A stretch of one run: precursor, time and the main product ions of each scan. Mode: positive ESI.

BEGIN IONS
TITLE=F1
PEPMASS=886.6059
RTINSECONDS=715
226.9516 8
246.1086 5
378.1920 8
505.2849 5
632.3874 100
633.3889 36
634.3930 8
886.6131 40
END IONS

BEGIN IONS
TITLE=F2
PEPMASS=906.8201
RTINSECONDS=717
158.9639 24
226.9520 100
362.9272 30
430.9064 25
494.5683 18
498.8989 21
634.8737 23
702.8539 24
770.8510 18
904.6614 41
END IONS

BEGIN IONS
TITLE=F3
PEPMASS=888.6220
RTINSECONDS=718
226.9502 29
246.1396 14
487.2756 15
493.3100 14
539.2357 13
632.3839 100
633.3817 52
885.6609 30
886.5970 30
888.6265 86
END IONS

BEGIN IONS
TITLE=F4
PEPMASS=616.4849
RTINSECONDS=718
158.1182 17
159.1219 11
226.9514 13
338.2669 16
339.2588 13
360.2506 100
361.2578 35
582.4020 10
614.3553 23
616.4904 68
END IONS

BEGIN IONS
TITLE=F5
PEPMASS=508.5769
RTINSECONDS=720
241.1695 7
254.2870 7
346.7831 7
439.1532 8
441.2950 12
464.5264 8
467.3964 8
505.3475 8
506.5657 9
508.5809 100
END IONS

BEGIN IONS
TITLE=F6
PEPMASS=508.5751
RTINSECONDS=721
216.9249 38
226.9967 54
245.9236 46
284.3467 44
329.3054 41
441.3701 100
461.3339 43
478.8251 57
505.3433 42
505.5715 45
END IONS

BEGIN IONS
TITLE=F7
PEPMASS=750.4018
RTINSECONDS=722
226.9877 18
653.4357 9
693.4688 7
694.4839 7
709.5043 100
710.5057 58
711.5035 58
712.5027 28
746.9714 9
748.0120 8
END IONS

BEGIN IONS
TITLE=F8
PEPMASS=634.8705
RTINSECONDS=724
158.9653 45
226.9526 75
239.0878 24
294.9430 17
362.9272 100
376.2473 96
377.2506 40
430.9163 60
632.4820 29
632.5300 18
END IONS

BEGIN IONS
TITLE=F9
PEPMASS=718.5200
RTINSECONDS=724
158.9671 22
226.9522 27
330.2411 15
374.2310 38
375.2518 15
430.9196 22
434.2503 100
435.2567 17
447.9175 11
718.5183 27
END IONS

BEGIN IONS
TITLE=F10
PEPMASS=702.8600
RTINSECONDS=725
158.9626 45
226.9504 100
227.9540 18
294.9264 13
362.9200 43
430.9113 98
498.8979 24
566.8837 14
567.8841 11
700.5237 13
END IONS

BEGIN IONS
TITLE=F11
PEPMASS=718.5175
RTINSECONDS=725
158.9627 17
330.2365 18
374.2270 70
375.2314 18
430.9091 11
434.2453 100
435.2493 30
447.9101 11
715.5804 13
718.5179 40
END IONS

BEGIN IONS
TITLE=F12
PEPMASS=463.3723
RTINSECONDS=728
136.0468 16
158.9677 59
226.9525 100
242.2829 32
298.3141 21
326.8747 18
362.9252 29
422.1825 16
437.2335 17
460.7699 16
END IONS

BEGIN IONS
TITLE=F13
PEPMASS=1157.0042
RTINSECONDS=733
226.9527 10
404.9213 6
426.9329 5
490.4146 7
494.5673 100
495.5719 45
496.5759 11
498.9034 23
685.4363 13
687.4488 10
END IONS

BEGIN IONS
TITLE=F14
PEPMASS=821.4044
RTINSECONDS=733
158.9682 10
161.1094 17
162.1338 13
226.9534 26
242.9263 11
362.9247 21
566.8820 12
685.4401 100
686.4355 53
819.6063 16
END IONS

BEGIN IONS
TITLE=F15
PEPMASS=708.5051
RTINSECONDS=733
439.2091 25
495.2698 100
496.2733 31
551.3316 41
552.3363 19
607.3987 17
608.4015 16
663.4578 95
664.4609 54
665.4649 19
END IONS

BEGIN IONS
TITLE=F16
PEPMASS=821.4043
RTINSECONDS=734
157.0978 8
161.1084 22
226.9529 24
362.9374 16
566.9193 8
602.9880 7
685.4391 100
686.4435 44
687.4539 27
786.0422 7
END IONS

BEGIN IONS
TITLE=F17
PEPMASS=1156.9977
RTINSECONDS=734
226.9557 29
404.9171 10
490.4201 11
491.4185 10
494.5685 100
495.5716 49
496.5750 15
498.8987 12
685.4353 14
686.4610 8
END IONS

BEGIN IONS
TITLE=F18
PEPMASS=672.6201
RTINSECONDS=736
216.1249 13
226.9510 24
311.2961 14
362.9236 12
418.2504 21
419.2526 32
430.9135 16
472.9012 11
670.5432 13
672.6248 100
END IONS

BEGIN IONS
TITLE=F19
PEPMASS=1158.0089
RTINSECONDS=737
226.9515 28
362.9182 16
491.4012 13
494.5634 100
495.5695 97
496.5632 20
498.8949 15
1019.7800 12
1140.2274 11
1158.0115 11
END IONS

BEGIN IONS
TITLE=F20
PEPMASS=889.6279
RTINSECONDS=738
226.9527 47
362.9271 11
430.9104 11
447.8949 14
505.2750 20
515.2409 12
632.3837 100
633.3898 58
634.4019 17
887.5575 15
END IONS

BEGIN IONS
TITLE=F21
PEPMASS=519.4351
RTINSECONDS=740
158.9658 51
267.2562 66
270.3138 100
284.9480 57
347.2497 55
431.2372 50
460.0321 68
512.5070 56
517.4260 67
517.5231 54
END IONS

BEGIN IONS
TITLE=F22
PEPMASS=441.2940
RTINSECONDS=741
315.1564 7
345.1519 7
371.1697 9
411.2322 11
432.1867 7
437.9408 7
438.5002 13
439.2937 12
439.5086 13
441.2978 100
END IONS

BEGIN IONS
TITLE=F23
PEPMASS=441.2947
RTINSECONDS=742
123.0775 7
308.9529 8
309.9613 6
363.3671 6
371.1723 7
389.7116 6
438.2432 6
438.4927 12
439.5031 7
441.2958 100
END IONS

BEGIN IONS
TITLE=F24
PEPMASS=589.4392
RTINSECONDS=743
242.9253 9
315.1905 14
352.8960 13
363.2192 9
470.4308 10
587.3794 12
587.4205 12
587.5391 31
587.6208 12
589.4401 100
END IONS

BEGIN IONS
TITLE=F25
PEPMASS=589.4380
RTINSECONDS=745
226.9586 14
385.8995 9
388.8408 8
496.2527 8
519.4546 10
586.5079 11
587.4082 20
587.4859 13
587.5542 14
589.4460 100
END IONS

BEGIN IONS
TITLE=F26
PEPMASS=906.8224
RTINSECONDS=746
226.9886 100
362.9824 44
430.9795 43
498.9802 24
565.3258 32
634.9852 35
702.9764 31
770.9766 38
903.7158 30
904.7173 45
END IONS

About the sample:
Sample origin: Cyanobacteria
MS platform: maXis
Preparation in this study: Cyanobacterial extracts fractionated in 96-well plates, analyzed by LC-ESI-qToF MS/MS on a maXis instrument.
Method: LC-ESI-qToF MS/MS, maXis
Title: Cyanobacteria
